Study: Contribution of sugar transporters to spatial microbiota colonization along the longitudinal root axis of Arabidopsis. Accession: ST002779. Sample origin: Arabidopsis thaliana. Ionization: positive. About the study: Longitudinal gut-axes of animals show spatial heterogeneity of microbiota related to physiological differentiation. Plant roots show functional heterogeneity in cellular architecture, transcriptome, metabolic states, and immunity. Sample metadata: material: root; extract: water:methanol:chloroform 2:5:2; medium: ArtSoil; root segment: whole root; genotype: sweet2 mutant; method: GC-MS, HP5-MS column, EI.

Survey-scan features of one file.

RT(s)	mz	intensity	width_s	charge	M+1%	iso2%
937	290.1	2.8e3	2	-	-	-
938	188.1	7.6e3	2	-	-	-
938	82.0	4.5e3	2	-	-	-
938	88.0	2.3e3	2	-	-	-
938	90.0	2.2e3	2	-	-	-
938	168.1	2.1e3	2	-	-	-
938	229.1	1.6e4	2	-	-	-
938	171.1	1.6e4	2	-	-	-
938	67.1	1.5e4	2	-	-	-
938	72.1	1.4e4	2	-	-	-
938	111.1	1.3e4	2	-	-	-
938	105.0	1.3e4	2	-	-	-
938	61.0	1.2e4	2	1	7	7
938	84.1	1.2e4	2	-	-	-
938	89.0	1.1e4	2	-	-	-
938	85.1	1.0e4	2	-	-	-
938	99.0	1.0e4	2	-	-	-
938	173.1	9.9e3	2	-	-	-
938	109.1	9.8e3	2	-	-	-
938	112.1	8.3e3	2	-	-	-
938	70.1	7.7e3	2	-	-	-
938	213.1	7.1e3	2	1	21	-
938	135.1	6.4e3	2	-	-	-
938	157.0	6.4e3	2	-	-	-
938	172.1	6.4e3	2	-	-	-
938	93.1	6.2e3	2	-	-	-
938	101.0	5.9e3	2	-	-	-
938	115.0	5.4e3	2	-	-	-
938	174.1	5.3e3	2	-	-	-
938	195.1	5.1e3	2	-	-	-
938	327.2	5.1e3	2	-	-	-
938	121.1	5.1e3	2	-	-	-
938	107.1	5.0e3	2	-	-	-
938	230.1	4.8e3	2	-	-	-
938	68.1	4.7e3	2	-	-	-
938	154.1	4.7e3	2	-	-	-
938	255.1	4.6e3	2	1	30	-
938	125.0	4.4e3	2	-	-	-
938	91.0	4.3e3	2	-	-	-
938	86.1	4.2e3	2	-	-	-
938	87.0	4.1e3	2	-	-	-
938	113.0	3.7e3	2	-	-	-
938	272.1	3.6e3	2	-	-	-
938	182.1	3.3e3	2	-	-	-
938	155.0	3.2e3	2	-	-	-
938	311.2	3.0e3	2	-	-	-
938	139.0	3.0e3	2	-	-	-
938	153.1	2.7e3	2	-	-	-
938	106.0	2.5e3	3	-	-	-
938	110.1	2.3e3	2	-	-	-
938	167.0	1.9e3	2	-	-	-
938	137.1	1.8e3	2	-	-	-
938	71.1	1.4e4	2	-	-	-
938	257.2	1.4e4	2	-	-	-
938	299.2	1.0e4	2	1	29	11
938	227.1	9.3e3	2	1	25	-
938	215.1	8.0e3	2	-	-	-
938	216.1	7.9e3	2	-	-	-
938	241.2	7.5e3	2	1	25	-
938	283.2	7.2e3	2	1	26	-
938	199.1	6.2e3	2	-	-	-
938	204.1	5.4e3	2	-	-	-
938	96.0	4.9e3	2	-	-	-
938	123.1	3.8e3	2	-	-	-
938	275.0	3.0e3	2	1	25	-
938	209.1	2.7e3	2	-	-	-
938	163.0	2.2e3	2	-	-	-
938	196.1	1.9e3	2	-	-	-
938	361.2	1.1e4	2	-	-	-
938	362.2	5.1e3	2	-	-	-
938	258.1	4.6e3	2	-	-	-
938	169.0	4.0e3	2	-	-	-
938	141.0	2.5e3	3	-	-	-
938	231.1	2.8e3	2	-	-	-
938	259.1	2.6e3	2	1	26	-
938	363.1	2.3e3	2	1	31	-
939	331.2	2.9e3	3	-	-	-
942	306.1	3.0e3	3	-	-	-
942	319.1	6.6e3	3	1	35	24
942	277.1	2.3e3	2	-	-	-
942	292.1	8.8e3	2	1	31	19
942	305.1	8.3e3	2	-	-	-
942	205.1	7.3e3	4	-	-	-
942	359.1	2.0e3	2	-	-	-
942	333.1	8.8e3	2	1	36	16
942	307.1	2.8e3	3	1	29	-
943	318.1	2.0e3	2	-	-	-
944	201.1	2.5e3	3	-	-	-
944	234.0	3.9e3	2	1	28	-
944	206.0	3.0e3	3	-	-	-
944	220.0	2.8e3	2	-	-	-
944	264.0	2.1e3	2	-	-	-
944	204.1	1.2e4	2	-	-	-
947	232.0	2.2e3	2	-	-	-
947	144.0	2.5e3	2	-	-	-
952	289.2	1.9e3	2	1	31	-
953	128.0	2.5e3	3	-	-	-
953	156.0	6.0e3	2	-	-	-
953	354.1	5.0e3	2	1	33	13
953	155.0	3.2e3	2	-	-	-
955	333.1	3.8e3	2	-	-	-
955	292.1	1.8e3	2	-	-	-
956	116.0	4.6e3	3	-	-	-
956	172.0	3.0e3	3	-	-	-
956	173.0	4.8e3	3	-	-	-
956	174.0	2.7e3	3	-	-	-
957	359.1	9.3e3	2	1	28	-
957	374.1	6.6e3	3	1	41	22
957	101.0	6.4e3	3	-	-	-
957	188.0	3.7e3	3	-	-	-
957	100.0	1.3e4	3	-	-	-
957	172.0	3.0e3	3	-	-	-
960	156.0	2.2e3	4	-	-	-
960	227.0	1.1e4	2	1	24	-
960	257.1	7.5e3	3	-	-	-
960	186.0	7.3e3	2	-	-	-
960	130.0	7.3e3	2	-	-	-
960	202.0	6.6e3	2	-	-	-
960	158.0	5.1e3	2	-	-	-
960	213.0	4.6e3	2	-	-	-
960	232.1	4.5e3	2	-	-	-
960	132.0	4.4e3	2	-	-	-
960	115.0	3.8e3	4	-	-	-
960	215.0	2.7e3	12	-	-	-
960	200.0	1.9e3	2	-	-	-
960	184.0	1.8e3	2	-	-	-
960	233.0	4.3e3	3	-	-	-
960	84.1	4.1e3	2	-	-	-
960	128.0	3.2e3	2	-	-	-
960	102.0	3.1e3	2	-	-	-
960	170.0	3.0e3	2	-	-	-
960	146.0	3.0e3	1	-	-	-
960	142.0	2.9e3	3	-	-	-
960	185.0	2.7e3	2	-	-	-
960	216.1	2.5e3	3	-	-	-
960	241.0	2.1e3	2	-	-	-
960	144.0	2.0e3	2	-	-	-
960	437.2	8.5e3	10	-	-	-
960	171.0	5.0e3	6	-	-	-
960	383.1	3.8e3	2	1	35	20
960	199.0	1.8e3	3	-	-	-
961	99.1	3.0e3	4	-	-	-
961	81.0	2.0e3	9	-	-	-
961	85.1	5.5e3	3	-	-	-
961	108.0	2.1e3	3	-	-	-
961	67.0	2.8e3	12	-	-	-
961	113.0	2.7e3	4	-	-	-
961	141.0	2.2e3	8	-	-	-
961	299.0	2.0e3	3	-	-	-
961	83.0	1.8e3	10	-	-	-
961	93.0	1.8e3	11	-	-	-
961	71.1	6.6e3	3	-	-	-
961	187.0	3.8e3	3	-	-	-
962	438.2	3.5e3	10	-	-	-
963	146.1	3.8e3	2	-	-	-
963	308.1	1.2e4	2	1	35	13
963	439.2	1.9e3	9	1	41	-
964	278.1	2.1e3	4	-	-	-
965	323.1	6.9e3	4	-	-	-
965	324.1	4.0e3	4	-	-	-
965	264.0	1.9e3	5	-	-	-
965	351.1	5.0e3	4	-	-	-
965	262.1	8.3e3	4	-	-	-
965	277.1	5.6e3	5	-	-	-
965	119.0	5.2e3	7	-	-	-
965	273.0	4.7e3	5	-	-	-
965	263.0	3.7e3	5	-	-	-
965	307.1	1.3e4	5	-	-	-
965	248.0	4.0e3	5	-	-	-
965	466.2	2.1e3	5	1	41	-
965	292.1	1.9e3	6	-	-	-
966	250.0	2.5e3	5	-	-	-
966	161.0	2.3e3	4	-	-	-
966	133.0	1.4e4	5	-	-	-
966	157.0	7.8e3	4	-	-	-
966	249.0	7.3e3	5	-	-	-
966	291.1	4.2e3	5	-	-	-
966	72.1	3.8e3	13	-	-	-
966	334.1	3.2e3	4	-	-	-
966	135.0	2.6e3	8	-	-	-
966	347.1	2.3e3	9	-	-	-
966	255.0	1.9e3	5	-	-	-
966	453.2	1.9e3	3	1	41	29
966	117.0	1.4e4	7	1	13	-
966	189.0	1.3e4	5	-	-	-
966	331.1	9.8e3	3	-	-	-
966	306.1	6.0e3	5	-	-	-
966	163.0	5.7e3	3	1	20	21
966	345.1	3.2e3	5	-	-	-
966	333.1	2.9e3	3	-	-	-
966	365.1	2.1e3	3	-	-	-
966	219.1	1.5e4	6	-	-	-
966	206.1	1.0e4	5	-	-	-
966	305.1	1.0e4	4	-	-	-
966	220.1	7.4e3	2	-	-	-
966	221.1	7.0e3	5	-	-	-
966	190.0	3.7e3	4	-	-	-
966	145.0	3.2e3	5	-	-	-
966	287.0	2.8e3	4	-	-	-
966	247.0	2.8e3	4	-	-	-
